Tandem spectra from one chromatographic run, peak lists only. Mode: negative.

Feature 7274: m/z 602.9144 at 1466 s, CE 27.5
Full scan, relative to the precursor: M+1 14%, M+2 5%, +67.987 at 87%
467.9460 -> I=43, 406.9002 -> I=42, 211.7618 -> I=36, 162.1993 -> I=37, 112.9867 -> I=81, 91.9787 -> I=57, 91.9734 -> I=100, 81.9454 -> I=40

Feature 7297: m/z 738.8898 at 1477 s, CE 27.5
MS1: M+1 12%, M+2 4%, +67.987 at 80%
633.2930 -> I=41, 515.3024 -> I=35, 460.8254 -> I=36, 352.3566 -> I=34, 175.0266 -> I=37, 144.9421 -> I=38, 120.1269 -> I=33, 112.9872 -> I=32, 91.9759 -> I=100

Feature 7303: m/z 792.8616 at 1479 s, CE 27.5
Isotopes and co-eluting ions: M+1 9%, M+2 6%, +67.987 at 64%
719.3114 -> I=29, 655.4412 -> I=30, 462.9722 -> I=28, 361.0991 -> I=25, 248.9606 -> I=56, 247.8404 -> I=27, 220.0736 -> I=25, 177.8861 -> I=26, 112.9872 -> I=52, 91.9763 -> I=100

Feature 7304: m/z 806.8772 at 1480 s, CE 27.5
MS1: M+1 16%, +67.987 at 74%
239.3626 -> I=38, 219.5350 -> I=38, 101.2406 -> I=36, 91.9727 -> I=100, 86.8903 -> I=35, 61.6531 -> I=31

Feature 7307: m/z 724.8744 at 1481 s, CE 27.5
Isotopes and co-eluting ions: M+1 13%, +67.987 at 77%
248.9603 -> I=58, 187.8292 -> I=26, 180.9749 -> I=41, 112.9870 -> I=47, 96.0330 -> I=20, 91.9756 -> I=100, 58.0126 -> I=23

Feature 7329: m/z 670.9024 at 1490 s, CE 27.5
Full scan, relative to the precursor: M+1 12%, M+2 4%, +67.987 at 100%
551.1763 -> I=35, 434.7644 -> I=33, 363.9891 -> I=37, 305.3721 -> I=33, 244.2845 -> I=38, 149.1208 -> I=34, 145.1157 -> I=29, 112.9870 -> I=54, 91.9771 -> I=100, 91.9717 -> I=44

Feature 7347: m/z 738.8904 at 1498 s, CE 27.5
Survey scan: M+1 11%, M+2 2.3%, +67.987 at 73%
358.8502 -> I=31, 286.1703 -> I=29, 248.7214 -> I=31, 238.8969 -> I=27, 224.1223 -> I=28, 133.9631 -> I=29, 98.1052 -> I=30, 91.9756 -> I=100, 74.9733 -> I=26

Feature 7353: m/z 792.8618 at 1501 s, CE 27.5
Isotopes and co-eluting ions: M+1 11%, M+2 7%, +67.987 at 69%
784.4951 -> I=28, 670.6361 -> I=36, 390.2462 -> I=30, 368.3130 -> I=32, 248.9612 -> I=67, 212.9889 -> I=28, 112.9871 -> I=80, 106.9760 -> I=30, 91.9766 -> I=100, 73.9684 -> I=26

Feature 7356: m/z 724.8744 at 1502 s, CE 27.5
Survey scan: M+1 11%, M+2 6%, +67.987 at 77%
647.5206 -> I=32, 435.6578 -> I=29, 248.9596 -> I=35, 175.8109 -> I=35, 112.9872 -> I=53, 91.9769 -> I=100, 68.0059 -> I=27, 53.9487 -> I=22

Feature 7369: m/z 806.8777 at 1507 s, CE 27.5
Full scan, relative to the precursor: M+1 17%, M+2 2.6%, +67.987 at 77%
509.4919 -> I=26, 248.9616 -> I=34, 237.1895 -> I=23, 112.9870 -> I=24, 91.9742 -> I=100, 84.9972 -> I=24, 56.9474 -> I=21

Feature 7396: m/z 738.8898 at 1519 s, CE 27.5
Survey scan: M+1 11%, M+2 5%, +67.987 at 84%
175.1849 -> I=32, 164.2142 -> I=26, 91.9747 -> I=100, 86.9801 -> I=28, 79.9718 -> I=26, 65.0606 -> I=33

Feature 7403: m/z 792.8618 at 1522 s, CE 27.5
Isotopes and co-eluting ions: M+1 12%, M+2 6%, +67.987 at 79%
471.4286 -> I=33, 411.4349 -> I=32, 248.9610 -> I=46, 112.9872 -> I=82, 91.9773 -> I=100, 78.9509 -> I=28

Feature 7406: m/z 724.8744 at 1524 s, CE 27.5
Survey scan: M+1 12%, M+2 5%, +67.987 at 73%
248.9617 -> I=46, 112.9876 -> I=72, 91.9790 -> I=50, 91.9727 -> I=100, 58.9481 -> I=28

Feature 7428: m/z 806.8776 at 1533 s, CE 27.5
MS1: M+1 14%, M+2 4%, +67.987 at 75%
677.7896 -> I=37, 320.0476 -> I=33, 272.9208 -> I=33, 189.8926 -> I=29, 163.8715 -> I=32, 131.0914 -> I=29, 112.9871 -> I=91, 91.9775 -> I=100

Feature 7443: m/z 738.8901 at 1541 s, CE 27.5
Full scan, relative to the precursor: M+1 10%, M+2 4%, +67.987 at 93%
648.1642 -> I=60, 444.0048 -> I=48, 376.1689 -> I=57, 320.8864 -> I=52, 144.0399 -> I=56, 112.9872 -> I=97, 110.9920 -> I=52, 91.9783 -> I=59, 91.9733 -> I=100, 78.9775 -> I=45

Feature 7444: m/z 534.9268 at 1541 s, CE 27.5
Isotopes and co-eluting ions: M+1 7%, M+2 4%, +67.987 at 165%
269.0117 -> I=36, 262.9390 -> I=32, 242.1151 -> I=38, 117.1107 -> I=36, 91.9756 -> I=100

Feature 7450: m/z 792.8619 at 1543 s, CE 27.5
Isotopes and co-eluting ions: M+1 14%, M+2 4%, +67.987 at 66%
583.2310 -> I=32, 453.0952 -> I=28, 292.2003 -> I=28, 248.9605 -> I=70, 189.8231 -> I=29, 180.9745 -> I=39, 124.9825 -> I=30, 112.9871 -> I=64, 91.9789 -> I=32, 91.9738 -> I=100

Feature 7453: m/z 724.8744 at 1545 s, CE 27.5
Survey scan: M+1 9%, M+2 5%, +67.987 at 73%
568.3510 -> I=39, 415.2343 -> I=39, 248.9611 -> I=47, 180.9738 -> I=34, 123.9636 -> I=30, 112.9871 -> I=100, 91.9775 -> I=89, 91.9715 -> I=62, 75.0354 -> I=27, 61.9448 -> I=26

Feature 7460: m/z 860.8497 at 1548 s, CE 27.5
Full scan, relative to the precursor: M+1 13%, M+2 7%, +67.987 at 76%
716.7667 -> I=25, 637.8325 -> I=23, 599.9500 -> I=26, 328.0762 -> I=24, 316.9496 -> I=38, 310.8708 -> I=24, 248.9607 -> I=85, 158.9948 -> I=23, 112.9873 -> I=54, 91.9758 -> I=100

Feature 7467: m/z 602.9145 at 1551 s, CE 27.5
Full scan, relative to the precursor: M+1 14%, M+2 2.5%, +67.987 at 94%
168.9472 -> I=44, 167.9903 -> I=44, 155.8875 -> I=42, 112.9871 -> I=71, 91.9790 -> I=77, 91.9730 -> I=100

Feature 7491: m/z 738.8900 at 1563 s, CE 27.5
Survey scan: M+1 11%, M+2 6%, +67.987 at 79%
527.7901 -> I=52, 248.9594 -> I=53, 171.1531 -> I=41, 112.9870 -> I=89, 107.0076 -> I=42, 103.0274 -> I=45, 91.9791 -> I=82, 91.9731 -> I=100

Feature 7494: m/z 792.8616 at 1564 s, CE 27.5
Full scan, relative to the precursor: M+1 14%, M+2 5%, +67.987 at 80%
584.4096 -> I=31, 569.1869 -> I=33, 439.0556 -> I=33, 248.9605 -> I=100, 180.9742 -> I=29, 128.8973 -> I=26, 112.9872 -> I=90, 91.9785 -> I=52, 91.9729 -> I=67

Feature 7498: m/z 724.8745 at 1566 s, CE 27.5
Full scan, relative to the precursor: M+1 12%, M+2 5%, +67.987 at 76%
431.1444 -> I=53, 248.9601 -> I=100, 112.9870 -> I=76, 91.9782 -> I=92, 91.9722 -> I=76

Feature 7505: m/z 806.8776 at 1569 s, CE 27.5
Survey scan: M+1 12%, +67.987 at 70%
711.0463 -> I=33, 578.0864 -> I=27, 292.7026 -> I=25, 248.9618 -> I=32, 210.8266 -> I=24, 123.8781 -> I=26, 91.9769 -> I=100, 65.8981 -> I=21

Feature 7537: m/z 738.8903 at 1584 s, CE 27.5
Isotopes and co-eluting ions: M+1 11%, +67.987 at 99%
246.2112 -> I=39, 221.6517 -> I=43, 208.5255 -> I=43, 94.4497 -> I=43, 91.9773 -> I=100, 91.9719 -> I=74, 76.6947 -> I=36, 63.3178 -> I=33, 57.8687 -> I=35

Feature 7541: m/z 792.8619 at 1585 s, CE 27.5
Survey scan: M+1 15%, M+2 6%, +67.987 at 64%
680.2386 -> I=28, 667.0560 -> I=29, 475.9807 -> I=29, 316.9525 -> I=26, 314.0784 -> I=24, 248.9608 -> I=42, 127.8711 -> I=25, 112.9874 -> I=56, 112.9210 -> I=21, 91.9751 -> I=100

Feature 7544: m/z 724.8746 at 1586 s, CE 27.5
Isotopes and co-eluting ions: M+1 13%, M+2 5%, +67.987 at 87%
279.8127 -> I=44, 248.9628 -> I=55, 216.2347 -> I=45, 112.9873 -> I=87, 91.9782 -> I=100, 91.9723 -> I=86, 84.0883 -> I=40, 60.9697 -> I=35

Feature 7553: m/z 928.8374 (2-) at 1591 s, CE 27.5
1788.4067 -> I=23, 884.1136 -> I=25, 845.2715 -> I=22, 589.2661 -> I=20, 519.9392 -> I=17, 480.6918 -> I=18, 384.9365 -> I=37, 316.9479 -> I=86, 248.9609 -> I=100, 180.9738 -> I=18

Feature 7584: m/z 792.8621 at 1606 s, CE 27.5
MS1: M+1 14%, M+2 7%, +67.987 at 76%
689.5720 -> I=32, 248.9617 -> I=51, 112.9871 -> I=63, 91.9745 -> I=100

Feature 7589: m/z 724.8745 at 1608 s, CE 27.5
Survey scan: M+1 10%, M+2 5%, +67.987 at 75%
532.6237 -> I=33, 264.2822 -> I=31, 248.9611 -> I=34, 223.8431 -> I=34, 112.9871 -> I=62, 96.1159 -> I=32, 91.9771 -> I=100, 91.9719 -> I=51

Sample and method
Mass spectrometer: Thermo Q Exactive Orbitrap
Study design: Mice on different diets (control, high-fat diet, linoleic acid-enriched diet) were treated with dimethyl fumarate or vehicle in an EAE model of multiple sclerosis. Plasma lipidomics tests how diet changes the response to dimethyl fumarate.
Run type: pooled QC
Run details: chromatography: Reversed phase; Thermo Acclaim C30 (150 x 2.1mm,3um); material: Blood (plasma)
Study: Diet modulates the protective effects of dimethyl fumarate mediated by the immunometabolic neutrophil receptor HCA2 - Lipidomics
